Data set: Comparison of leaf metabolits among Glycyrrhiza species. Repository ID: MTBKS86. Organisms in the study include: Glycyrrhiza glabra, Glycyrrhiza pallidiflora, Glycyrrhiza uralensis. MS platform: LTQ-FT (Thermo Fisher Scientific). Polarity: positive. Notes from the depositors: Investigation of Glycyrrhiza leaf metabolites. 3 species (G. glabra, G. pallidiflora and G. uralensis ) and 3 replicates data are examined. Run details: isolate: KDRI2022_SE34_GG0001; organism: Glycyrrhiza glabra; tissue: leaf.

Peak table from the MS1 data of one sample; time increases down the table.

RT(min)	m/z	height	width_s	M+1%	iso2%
32.10	1063.329	5.1e4	8	40	-
32.10	376.128	4.2e4	4	-	-
32.10	713.268	4.0e4	9	30	-
32.10	735.248	3.9e4	9	41	-
32.10	713.289	3.7e4	9	21	-
32.10	357.155	3.4e4	7	-	-
32.10	1058.372	3.2e4	8	-	-
32.10	751.249	2.9e4	11	31	-
32.10	757.266	2.5e4	7	-	-
32.10	441.107	2.5e4	15	-	-
32.10	735.270	2.4e4	9	-	-
32.12	933.338	7.4e4	10	38	13
32.12	685.167	6.3e4	10	22	-
32.12	685.187	4.6e4	10	-	-
32.15	555.208	1.3e5	14	22	-
32.15	707.180	6.4e4	12	38	-
32.15	1125.686	3.1e4	115	31	-
32.18	235.181	1.1e5	8	-	-
32.18	377.042	4.9e4	47	-	-
32.18	572.212	4.8e4	14	30	-
32.18	572.226	3.7e4	13	32	-
32.18	379.039	3.1e4	32	-	-
32.18	810.401	3.0e4	33	38	-
32.18	577.167	2.9e4	14	32	48
32.21	1123.679	1.2e5	118	-	-
32.21	635.162	7.2e4	10	25	-
32.21	380.032	6.4e4	26	23	13
32.21	573.259	3.4e4	10	-	-
32.21	612.237	2.7e4	18	-	-
32.29	499.215	7.6e4	11	24	-
32.29	494.260	5.9e4	9	18	-
32.29	563.155	2.6e4	11	-	-
32.32	377.042	3.3e4	7	-	-
32.34	633.216	6.5e4	19	-	-
32.34	287.054	2.9e4	10	-	-
32.37	440.191	1.1e5	6	24	-
32.37	628.261	7.8e4	18	30	-
32.37	911.222	6.5e4	15	112	-
32.37	611.234	5.4e4	21	-	-
32.37	308.574	3.8e4	19	-	-
32.37	648.224	3.0e4	9	-	-
32.37	1203.443	2.7e4	18	-	-
32.37	271.188	2.4e4	39	-	-
32.40	617.123	1.2e5	19	27	-
32.40	423.165	4.4e4	9	-	-
32.40	308.567	3.2e4	12	-	-
32.42	235.181	1.3e5	36	15	-
32.42	617.138	1.1e5	19	20	-
32.42	298.084	1.1e5	16	-	-
32.42	308.001	6.6e4	67	-	-
32.42	1208.300	4.6e4	10	116	-
32.42	433.113	3.0e4	10	-	-
32.44	287.055	1.3e5	13	12	-
32.44	298.074	4.5e4	13	-	-
32.44	298.076	3.9e4	13	-	-
32.44	308.577	3.2e4	13	-	-
32.47	435.129	8.0e4	10	-	-
32.47	1211.271	3.3e4	13	-	-
32.47	287.049	2.7e4	15	-	-
32.49	594.663	4.0e4	13	-	-
32.51	298.089	5.0e4	13	-	-
32.51	445.142	2.7e4	15	32	-
32.54	1039.309	8.4e4	12	53	-
32.54	862.351	6.6e4	10	51	-
32.54	1017.327	6.1e4	12	56	-
32.54	261.112	5.9e4	10	-	-
32.54	825.220	4.5e4	13	89	-
32.54	528.140	4.3e4	15	84	-
32.54	867.307	4.3e4	9	59	-
32.56	435.129	1.3e5	11	18	20
32.56	440.178	7.4e4	15	-	-
32.56	445.133	2.5e4	13	-	-
32.56	337.574	2.5e4	6	-	-
32.56	777.260	2.4e4	8	-	-
32.59	772.304	5.6e4	9	36	-
32.59	787.194	4.0e4	9	-	-
32.59	755.277	3.9e4	8	-	-
32.59	440.185	3.1e4	12	-	-
32.61	271.188	2.9e4	21	-	-
32.64	1279.357	5.4e4	8	62	-
32.64	1124.384	4.3e4	8	-	-
32.64	659.156	3.8e4	6	-	-
32.64	1301.338	3.6e4	8	-	-
32.67	343.091	2.8e4	9	-	-
32.69	235.181	1.3e5	50	17	-
32.69	667.188	5.9e4	11	33	-
32.69	309.998	4.3e4	41	-	-
32.69	353.581	3.2e4	9	-	-
32.72	707.168	1.1e5	11	32	-
32.72	342.597	1.1e5	11	32	-
32.72	704.172	1.1e5	11	73	-
32.72	1386.416	9.6e4	11	78	41
32.72	1046.268	5.4e4	8	80	-
32.72	342.603	5.1e4	11	29	-
32.72	343.092	4.7e4	7	-	-
32.72	228.403	4.6e4	9	-	-
32.72	649.177	3.7e4	9	-	-
32.74	235.181	1.3e5	6	16	-
32.74	1391.371	1.3e5	9	59	21
32.74	228.395	7.3e4	11	-	-
